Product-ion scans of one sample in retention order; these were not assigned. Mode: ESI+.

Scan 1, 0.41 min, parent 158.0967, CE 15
Intense: 158.0958,117.0646,100.9339
Moderate: 141.0660,116.9768,99.9362,103.0566,133.0979,83.9718,143.0727,144.0790

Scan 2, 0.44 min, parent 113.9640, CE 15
Intense: 66.8887,88.9945,103.8668,97.0036,67.8921,70.0474,110.0456
Moderate: 57.8943,88.8863,107.8597,60.9004

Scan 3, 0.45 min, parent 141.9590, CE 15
Intense: 97.9689,84.9618,89.4471,139.7313

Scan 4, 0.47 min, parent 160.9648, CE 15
Intense: 146.0934,107.0679,103.0089,97.9392,133.0656,72.9372,127.0048,100.9324,144.0806
Moderate: 90.9061,92.0265

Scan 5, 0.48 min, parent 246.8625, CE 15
Intense: 174.9033,93.0696,180.9198,123.0752,216.9442,150.9127,198.9218,190.9336,128.8971,181.9371,171.1481,221.0737,212.9360,217.9417,168.9256,161.0812,198.9317,220.8519

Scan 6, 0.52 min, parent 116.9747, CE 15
Intense: 61.0130,78.9842,112.9270,56.0196,99.0356,115.0571

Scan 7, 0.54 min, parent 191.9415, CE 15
Intense: 134.8937,150.9144,168.8877,131.0889,135.0456,133.9039
Moderate: 134.9428,178.0842,174.9189,132.0578,157.0377,179.0773,124.9640,107.0498,108.0504,122.9482,132.9022,158.0632

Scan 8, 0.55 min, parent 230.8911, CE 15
Intense: 132.9052
Moderate: 150.9145,134.8941,152.9032,130.8998,214.8257,148.9125,148.9199,213.0423,146.9113,152.8627,70.9130,132.0821,164.8813,133.8980,151.8645,195.9064,172.8629

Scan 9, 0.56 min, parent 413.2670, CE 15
Intense: 247.8439,140.9089,363.0234,284.8286,277.8470,306.3257,354.7727,132.9371,199.8586,267.7561,311.0124,311.1687,327.8151,305.2946,148.0404,251.8147,262.9181,190.9033

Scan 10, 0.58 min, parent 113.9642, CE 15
Intense: 98.0547,54.0162,105.9263,71.0552,103.9638,72.9268,109.8432,103.0652,98.8902,72.9393,99.9851,103.9212,51.0244

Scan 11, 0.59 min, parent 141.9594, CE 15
Intense: 84.9598,100.9586,84.0808,125.9504,117.0516

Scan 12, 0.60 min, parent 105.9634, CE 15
Intense: 76.9002

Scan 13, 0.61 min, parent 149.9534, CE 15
Intense: 70.9420,105.9634

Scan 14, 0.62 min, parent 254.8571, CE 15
Intense: 130.9277,236.0334,229.8359,198.9295,233.8963,211.9993,96.0780,216.9442,151.9255,196.8998,120.9532,152.0818,126.9557,132.9043,196.9140,200.9211,136.8844,191.9366

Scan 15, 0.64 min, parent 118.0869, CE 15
Intense: 88.0217,76.9576,106.0573,118.0893,61.9609,83.1126,118.0836

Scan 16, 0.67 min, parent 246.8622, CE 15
Intense: 216.9409,83.9886,200.9334,133.0640,210.8799,148.9233,149.9066,198.9341,180.9185,198.9157,107.0168,194.1086,218.8766,240.2608,181.9199,200.9242

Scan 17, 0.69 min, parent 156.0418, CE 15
Intense: 115.0557,143.0703,118.9232,128.0624,140.0507,143.1577,148.0100,113.9641

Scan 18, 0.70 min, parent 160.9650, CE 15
Intense: 133.0617,121.0907,114.9601,132.0540,133.0995,84.9587,106.0658

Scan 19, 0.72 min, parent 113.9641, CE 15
Intense: 52.9852,106.9070,84.9932,94.9434,52.8946,75.9788,110.9954,102.8992

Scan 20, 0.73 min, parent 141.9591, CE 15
Intense: 58.0663,102.9557,116.0514,96.9716

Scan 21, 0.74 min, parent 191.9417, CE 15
Intense: 132.9017,150.9147,110.0964,156.8803,106.9545,145.0289,107.0515,116.9323,136.9303,107.0474,129.9025,133.9041,169.8598,152.9016,142.9632,150.9193,102.9505,150.9384

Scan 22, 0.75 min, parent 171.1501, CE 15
Intense: 132.0560,124.9619,159.1044,118.0694,144.0809,128.0618,117.0590

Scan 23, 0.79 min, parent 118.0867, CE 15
Intense: 70.1516,90.8470,83.3708

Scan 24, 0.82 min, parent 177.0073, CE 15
Intense: 138.9666,112.9699,158.9661,116.9298,132.9710,94.9008,113.9632,98.8976

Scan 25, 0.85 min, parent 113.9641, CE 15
Intense: 63.0631,104.1424,76.9500,101.8851,110.0758,103.0450,103.9594,104.1049,99.8744,69.9221,85.9217,94.1077

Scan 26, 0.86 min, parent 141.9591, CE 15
Intense: 118.0666,103.9521,58.0579,84.0542,89.0396,72.9364,72.0553,98.9635

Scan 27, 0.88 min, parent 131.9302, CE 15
Intense: 72.9356,104.0615
Moderate: 130.1612,113.9606

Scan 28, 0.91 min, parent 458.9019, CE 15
Intense: 106.0655,277.0685,450.0835,172.8500,373.1166,435.8540,336.8651,441.1185,443.9174,84.0811,359.7878,422.1169,243.1264,195.0654,141.0663,178.0559,436.0824,440.1216

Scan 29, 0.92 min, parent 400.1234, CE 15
Intense: 178.0497,150.0579,122.0594,151.0413,150.0544,123.0461,133.0303,160.0399,180.0376,322.3064,137.0443,110.0615,311.7906,132.9715,179.0361,194.0731,252.0821,308.0889

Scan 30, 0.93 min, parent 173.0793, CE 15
Intense: 145.1062,120.9509,130.0788,92.0570,145.0845,122.9475,92.9019,159.1178,150.8311,173.0766,121.1623,158.0960,159.0902,134.0961,91.0531,160.1145,130.0649,159.1030

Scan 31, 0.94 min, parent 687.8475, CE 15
Intense: 687.8506,450.2188,593.4560,264.9349
Moderate: 310.8087,516.7473,605.7729,635.4908,658.3499,380.4003,635.6293,625.7112,309.3463,585.1533,528.1068,641.8591,359.9991,512.4161

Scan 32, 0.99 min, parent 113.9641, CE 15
Intense: 90.9948,83.1154,95.9878,74.0032,105.0843

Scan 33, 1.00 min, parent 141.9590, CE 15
Intense: 70.9557,100.9320,74.9529,108.1185

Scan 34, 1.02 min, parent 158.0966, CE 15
Intense: 158.0986,158.0941,143.0743
Moderate: 91.0533,99.9900,140.0494,103.0552,116.0518,128.0611,98.9686,105.0695,82.0647,114.9600,135.1003

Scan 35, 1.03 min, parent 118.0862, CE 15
Intense: 91.0533

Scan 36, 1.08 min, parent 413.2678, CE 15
Intense: 279.9161,413.2623,331.1265,202.0172,212.7762,338.7722,132.0587,232.9431,286.8009,413.2735,403.7743,134.9883,300.1779,382.9454,114.9481,251.1294,277.0497,354.7607

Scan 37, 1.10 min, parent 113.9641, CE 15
Intense: 109.9823,101.1144,80.0735,98.9613,86.0014,54.9289,50.0378

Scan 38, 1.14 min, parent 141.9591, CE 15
Intense: 66.0358,120.9651,84.9586,128.0598,84.0827,98.9644,99.9596,100.9717,82.0143

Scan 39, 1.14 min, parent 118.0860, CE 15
Intense: 75.5833,114.8607

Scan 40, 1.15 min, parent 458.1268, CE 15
Intense: 299.3605,114.9445,369.1230,216.0629,378.7860,112.0814,277.0706,286.0786,256.0775,81.0327,352.0962,308.7692,422.7805,358.0671
Moderate: 190.9275,374.2332,424.7946,310.8163

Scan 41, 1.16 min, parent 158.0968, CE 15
Intense: 158.0981,100.9326,56.9432
Moderate: 114.9565,146.0728,132.9696,97.9684,70.9576,113.9644,143.0709,97.9721

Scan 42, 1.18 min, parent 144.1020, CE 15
Intense: 70.0585,144.1034,109.9932,140.9768,72.9374,126.8629,127.9128,60.0378,132.0790,55.0285,105.1067,139.8613,135.0926,83.0047,130.1530,136.0366,88.9324,126.1258

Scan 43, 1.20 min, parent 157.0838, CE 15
Intense: 100.9319,98.9718,145.0899,97.9681,117.0704,143.0769

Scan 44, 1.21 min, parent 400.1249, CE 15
Intense: 214.9172,107.0479,328.2755,209.9049,140.0345,341.8588,357.7936,151.0607,236.8559,238.0688,344.7828,196.0596,315.7794,121.0456,202.1096,300.7955,336.8348,172.8699

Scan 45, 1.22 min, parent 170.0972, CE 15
Intense: 144.0805,112.9509,129.1392,118.9209,114.9580,113.9649,132.9067,72.0461

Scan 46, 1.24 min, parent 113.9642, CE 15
Intense: 111.9653,80.0552,107.0876,97.0802,103.9203,101.1189,72.9364,76.9989,113.9652

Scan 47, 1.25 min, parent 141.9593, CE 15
Intense: 84.9317,101.0771,70.9409,99.0135,84.9607,137.1055

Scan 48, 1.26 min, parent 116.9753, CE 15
Intense: 77.9410,91.0532

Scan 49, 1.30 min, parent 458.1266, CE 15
Intense: 367.8496,438.1567,370.7889,422.1116,286.8797,280.0825,316.3739,399.1026,275.2925,396.8312,440.1122,337.1839,277.0658,220.0648,134.0626,251.8410,296.8303,298.9166

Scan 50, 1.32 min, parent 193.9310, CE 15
Intense: 134.8942,160.9734,135.0458,179.8729,150.1742,152.9064,124.9983,134.9046,152.0710,189.8540,113.9649,123.8323,150.8633,150.1185,118.9198,144.9179,170.9136,176.0889

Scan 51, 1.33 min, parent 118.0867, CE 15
Intense: 104.9204,78.0602,102.0132,118.0865,106.9747

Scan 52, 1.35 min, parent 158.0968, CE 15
Intense: 158.0989,129.0574,97.9681,70.9429,115.9628,115.0553,116.0608,130.0653,143.0686

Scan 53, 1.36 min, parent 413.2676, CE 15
Intense: 413.2624,264.7978,140.8557,357.8133
Moderate: 148.9719,341.3423,338.8634,335.7648,167.0012,128.9655,378.7795,115.9793,325.1927,314.3789,327.7654,404.2517,152.1357,283.8175

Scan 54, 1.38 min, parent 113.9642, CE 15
Intense: 97.8837,97.0810,110.1116,96.8792,106.8969,98.0958,54.8965,93.1237

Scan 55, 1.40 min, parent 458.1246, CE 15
Intense: 458.1286,388.7914,334.3828,258.0748,428.3128,424.8395,440.1102,359.0424,241.0669,148.0764,334.7604,365.8237,284.8871,292.0809,446.0468
Moderate: 339.0728,151.0405,223.9824

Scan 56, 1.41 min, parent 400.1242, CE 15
Intense: 138.0571,179.0343,360.1182,240.8746,322.7855,140.0708,240.0457,298.8580,160.8786,342.9580,239.0766,140.0320,134.0581,172.9913,196.0618,293.8026,373.0532,160.0393

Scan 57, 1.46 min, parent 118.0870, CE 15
Intense: 75.9426,61.8865,87.0613,115.9465,69.0909,88.0152,71.9987,66.9267

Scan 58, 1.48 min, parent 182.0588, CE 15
Intense: 98.9688,77.0997,97.9687,82.9818,120.9171,99.9358,98.0808,120.9399,97.9722

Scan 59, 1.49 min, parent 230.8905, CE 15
Intense: 135.9093,132.9038,150.9169,152.9006,145.8667,148.9126,120.9242,216.9292,180.9095,150.9064,175.9236,108.9047,109.9720,151.9093,175.1302,90.9462,186.1393,112.8979

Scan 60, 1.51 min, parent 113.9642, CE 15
Intense: 69.9084,51.9175,72.9075,61.9564,97.8530,72.9392,102.9210,84.0236,94.8917

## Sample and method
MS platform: Waters SYNAPT G2-S
